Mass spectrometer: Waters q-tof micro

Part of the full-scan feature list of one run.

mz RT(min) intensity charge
896.771 7.76 2.0e4 1
834.756 7.81 1.9e4 1
808.740 7.82 1.3e4 1
860.772 7.83 1.5e4 -
950.818 7.83 2.6e4 -
1010.852 7.84 4.6e4 1
951.821 7.84 2.0e4 1
984.836 7.85 7.0e4 1
946.736 7.85 1.5e4 1
965.830 7.85 1.5e4 1
924.803 7.86 7.7e4 1
929.759 7.86 2.6e4 1
945.732 7.86 2.3e4 -
898.787 7.88 9.2e4 1
939.814 7.88 1.8e4 1
903.743 7.88 3.2e4 1
919.717 7.88 2.8e4 1
873.775 7.90 2.0e4 -
877.727 7.90 1.3e4 -
895.716 7.93 2.7e4 1
879.743 7.93 5.1e4 -
853.727 7.95 7.8e4 1
889.798 7.95 4.1e4 1
848.771 7.95 4.4e5 1
869.701 7.95 3.0e4 1
876.795 7.96 7.5e4 1
369.352 7.96 3.0e4 1
822.755 7.96 2.8e5 1
900.802 7.96 1.2e5 1
827.711 7.96 4.6e4 1
843.685 7.96 1.9e4 1
864.785 7.96 1.4e4 1
874.786 7.97 2.8e5 1
796.739 7.98 7.4e4 1
880.746 7.98 3.3e4 -
915.814 7.98 2.7e4 1
801.695 7.98 1.2e4 1
906.763 8.01 1.8e4 -
921.731 8.02 1.9e4 1
941.829 8.02 1.4e4 1
905.759 8.02 2.5e4 -
924.801 8.04 1.4e4 -
957.789 8.04 1.3e4 -
952.833 8.05 3.6e4 1
926.818 8.06 7.5e4 1
947.746 8.06 1.8e4 -
967.845 8.06 1.2e4 -
931.774 8.06 2.6e4 1
888.802 8.07 2.6e4 -
948.751 8.07 1.3e4 -
862.786 8.08 4.7e4 1
867.742 8.09 1.6e4 1
836.770 8.10 3.3e4 1
1012.866 8.10 1.7e4 1
1038.883 8.10 1.3e4 -
923.747 8.18 3.3e4 1
907.774 8.18 4.6e4 1
943.844 8.18 3.1e4 1
930.843 8.19 2.9e4 1
902.817 8.19 3.3e5 1
897.732 8.20 5.1e4 1
917.829 8.20 6.0e4 1
881.758 8.20 9.1e4 1
929.835 8.20 4.0e4 -
876.802 8.21 9.2e5 1
884.799 8.22 1.3e4 1
850.786 8.23 7.6e5 1
891.813 8.23 4.7e4 1
871.716 8.23 3.8e4 1
855.741 8.24 7.8e4 1
824.769 8.24 2.6e5 1
845.698 8.24 1.5e4 1
829.726 8.25 4.9e4 1
369.352 8.27 9.4e4 1
928.833 8.27 5.5e4 -
933.789 8.28 1.5e4 1
954.848 8.29 3.0e4 -
916.832 8.30 1.7e4 -
955.851 8.30 2.0e4 -
890.816 8.32 3.7e4 -
895.773 8.32 1.3e4 1
864.802 8.34 3.2e4 1
869.757 8.34 1.2e4 1
838.788 8.36 1.3e4 1
951.778 8.41 1.6e4 -
935.804 8.42 2.0e4 1
930.849 8.42 6.1e4 -
931.851 8.43 4.7e4 1
925.763 8.43 3.7e4 1
909.789 8.44 5.3e4 1
945.860 8.44 2.8e4 1
904.833 8.44 2.5e5 1
956.864 8.45 1.3e4 -
883.774 8.47 6.2e4 1
919.845 8.47 3.9e4 1
878.818 8.47 4.2e5 1
899.748 8.47 4.1e4 1
852.802 8.48 1.9e5 1
857.758 8.48 3.8e4 1
873.731 8.48 2.7e4 1
893.829 8.48 2.1e4 1
862.823 8.53 1.6e4 1
867.781 8.54 1.4e4 1
836.807 8.56 3.2e4 1
563.540 8.56 1.6e4 1
857.740 8.56 1.5e4 -
841.761 8.56 2.8e4 1
369.352 8.57 1.6e4 1
892.834 8.57 1.2e4 -
537.524 8.58 2.3e4 1
815.745 8.58 2.1e4 1
810.790 8.58 1.8e4 1
932.864 8.64 3.6e4 1
958.879 8.64 1.7e4 1
953.791 8.65 1.5e4 1
937.819 8.65 1.8e4 -
906.848 8.68 5.9e4 1
911.804 8.68 2.2e4 1
927.778 8.68 1.9e4 1
880.832 8.70 5.6e4 1
885.787 8.70 2.0e4 1
901.761 8.70 1.9e4 1
864.838 8.77 1.4e4 1
869.793 8.78 1.4e4 1
843.777 8.79 1.4e4 1
838.823 8.80 1.6e4 1
565.556 8.80 1.2e4 1
986.911 8.83 1.5e4 1
960.896 8.84 2.5e4 1
934.881 8.87 1.5e4 1
369.352 9.02 1.2e4 1
988.927 9.03 2.3e4 1
962.912 9.06 1.9e4 1
955.867 9.17 2.1e4 1
971.842 9.17 1.6e4 1
950.911 9.18 7.0e4 1
1016.959 9.20 1.7e4 1
369.352 9.22 1.8e4 1
884.823 9.22 1.8e4 1
910.838 9.23 1.4e4 1
990.942 9.24 2.2e4 1
1071.006 9.35 1.5e4 1
1044.988 9.36 1.7e4 1
912.853 9.40 1.7e4 1
369.352 9.40 1.4e4 1
1099.037 9.50 1.6e4 1
1073.020 9.51 2.4e4 1
1101.052 9.65 1.5e4 1
